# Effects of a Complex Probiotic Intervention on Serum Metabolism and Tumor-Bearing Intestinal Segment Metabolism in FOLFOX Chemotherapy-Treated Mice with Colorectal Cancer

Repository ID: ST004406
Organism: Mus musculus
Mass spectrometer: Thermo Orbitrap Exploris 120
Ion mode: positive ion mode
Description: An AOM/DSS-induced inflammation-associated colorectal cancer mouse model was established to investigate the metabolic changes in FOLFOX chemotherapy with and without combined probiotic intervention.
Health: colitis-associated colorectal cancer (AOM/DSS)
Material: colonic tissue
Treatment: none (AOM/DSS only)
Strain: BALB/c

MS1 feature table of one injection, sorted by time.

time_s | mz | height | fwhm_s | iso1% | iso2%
152 | 146.165 | 1.4e6 | 17 | 9 | -
152 | 74.071 | 1.3e6 | 12 | - | -
152 | 229.154 | 1.2e6 | 3 | - | -
152 | 125.107 | 9.3e5 | 4 | - | -
152 | 85.076 | 9.0e5 | 7 | - | -
152 | 127.123 | 8.8e5 | 7 | - | -
152 | 203.150 | 5.6e5 | 7 | - | -
152 | 223.084 | 4.6e5 | 11 | - | -
152 | 382.379 | 2.7e5 | 3 | - | -
152 | 125.025 | 2.3e5 | 20 | - | -
152 | 100.076 | 1.8e5 | 15 | - | -
152 | 117.102 | 1.8e5 | 10 | - | -
152 | 154.134 | 1.6e5 | 11 | - | -
152 | 187.050 | 1.2e5 | 3 | - | -
152 | 145.133 | 1.2e5 | 27 | - | -
152 | 216.134 | 1.1e5 | 19 | - | -
152 | 148.060 | 1.1e5 | 23 | - | -
152 | 157.097 | 9.8e4 | 14 | - | -
153 | 202.107 | 4.4e5 | 3 | - | -
153 | 225.207 | 2.1e5 | 38 | - | -
153 | 259.104 | 1.6e5 | 7 | - | -
153 | 138.041 | 1.5e5 | 10 | - | -
153 | 157.975 | 1.3e5 | 19 | - | -
153 | 230.138 | 1.2e5 | 9 | - | -
153 | 239.048 | 9.9e4 | 5 | - | -
153 | 117.048 | 1.2e6 | 3 | - | -
153 | 432.395 | 4.6e5 | 3 | - | -
154 | 244.177 | 1.7e6 | 3 | - | -
154 | 247.176 | 1.6e6 | 3 | - | -
154 | 191.150 | 1.1e6 | 3 | - | -
154 | 280.129 | 5.4e5 | 3 | - | -
154 | 302.111 | 1.7e5 | 3 | - | -
155 | 200.077 | 1.4e6 | 3 | - | -
155 | 216.054 | 1.2e6 | 3 | - | -
155 | 158.040 | 7.7e5 | 3 | - | -
155 | 130.086 | 2.6e5 | 7 | - | -
155 | 149.125 | 2.0e5 | 3 | - | -
155 | 202.074 | 1.7e5 | 3 | - | -
155 | 230.242 | 1.0e6 | 3 | - | -
155 | 247.202 | 4.4e5 | 3 | - | -
155 | 222.183 | 2.6e5 | 3 | - | -
155 | 116.107 | 1.3e5 | 4 | - | -
155 | 614.483 | 9.1e4 | 12 | - | -
156 | 186.036 | 1.4e5 | 10 | - | -
156 | 423.286 | 1.2e5 | 8 | - | -
156 | 452.394 | 1.1e5 | 12 | - | -
157 | 209.052 | 1.9e5 | 14 | - | -
158 | 243.183 | 7.7e5 | 4 | - | -
158 | 394.114 | 5.9e5 | 3 | - | -
158 | 245.180 | 2.9e5 | 5 | - | -
158 | 277.101 | 2.5e5 | 5 | - | -
158 | 378.137 | 2.3e5 | 3 | - | -
158 | 280.075 | 2.1e5 | 5 | - | -
158 | 325.031 | 2.1e5 | 3 | - | -
158 | 337.027 | 1.8e5 | 5 | - | -
158 | 232.103 | 1.8e5 | 7 | - | -
158 | 307.122 | 1.7e5 | 5 | - | -
158 | 427.023 | 1.6e5 | 3 | - | -
158 | 225.029 | 1.6e5 | 16 | - | -
158 | 176.066 | 1.3e5 | 3 | - | -
158 | 205.044 | 1.4e6 | 4 | - | -
158 | 221.018 | 1.0e6 | 3 | - | -
158 | 184.059 | 2.5e5 | 3 | - | -
158 | 227.026 | 2.0e5 | 3 | - | -
158 | 243.000 | 1.8e5 | 4 | - | -
158 | 347.997 | 1.5e5 | 5 | - | -
158 | 371.098 | 1.3e5 | 3 | - | -
158 | 238.071 | 1.0e5 | 5 | - | -
159 | 148.114 | 1.2e6 | 14 | - | -
159 | 104.128 | 2.6e5 | 6 | - | -
159 | 222.055 | 2.4e5 | 11 | - | -
159 | 384.395 | 1.5e5 | 3 | - | -
159 | 353.087 | 1.2e5 | 10 | - | -
160 | 104.121 | 7.0e5 | 5 | - | -
160 | 147.117 | 3.5e5 | 12 | - | -
160 | 394.063 | 1.5e5 | 5 | - | -
160 | 318.077 | 1.5e5 | 12 | - | -
160 | 334.052 | 1.5e5 | 12 | - | -
160 | 397.271 | 1.3e5 | 4 | - | -
160 | 178.086 | 1.1e5 | 4 | - | -
160 | 202.013 | 1.0e5 | 6 | - | -
160 | 206.077 | 3.2e5 | 10 | - | -
160 | 584.473 | 1.3e5 | 12 | - | -
160 | 144.927 | 1.0e5 | 6 | - | -
161 | 179.005 | 6.3e5 | 3 | - | -
161 | 247.111 | 4.7e5 | 3 | - | -
161 | 281.030 | 2.6e5 | 10 | - | -
161 | 260.197 | 2.0e5 | 4 | - | -
161 | 104.085 | 1.1e5 | 3 | - | -
161 | 284.046 | 9.8e4 | 6 | - | -
162 | 184.003 | 9.9e5 | 47 | - | -
162 | 199.101 | 4.5e5 | 8 | 14 | -
162 | 182.074 | 3.6e5 | 7 | - | -
162 | 158.067 | 2.3e5 | 8 | - | -
162 | 170.023 | 1.4e5 | 46 | - | -
162 | 160.901 | 1.2e5 | 7 | - | -
162 | 420.967 | 1.0e5 | 7 | - | -
162 | 165.042 | 1.4e5 | 6 | - | -
163 | 133.032 | 1.3e6 | 4 | - | -
163 | 168.025 | 8.3e5 | 48 | - | -
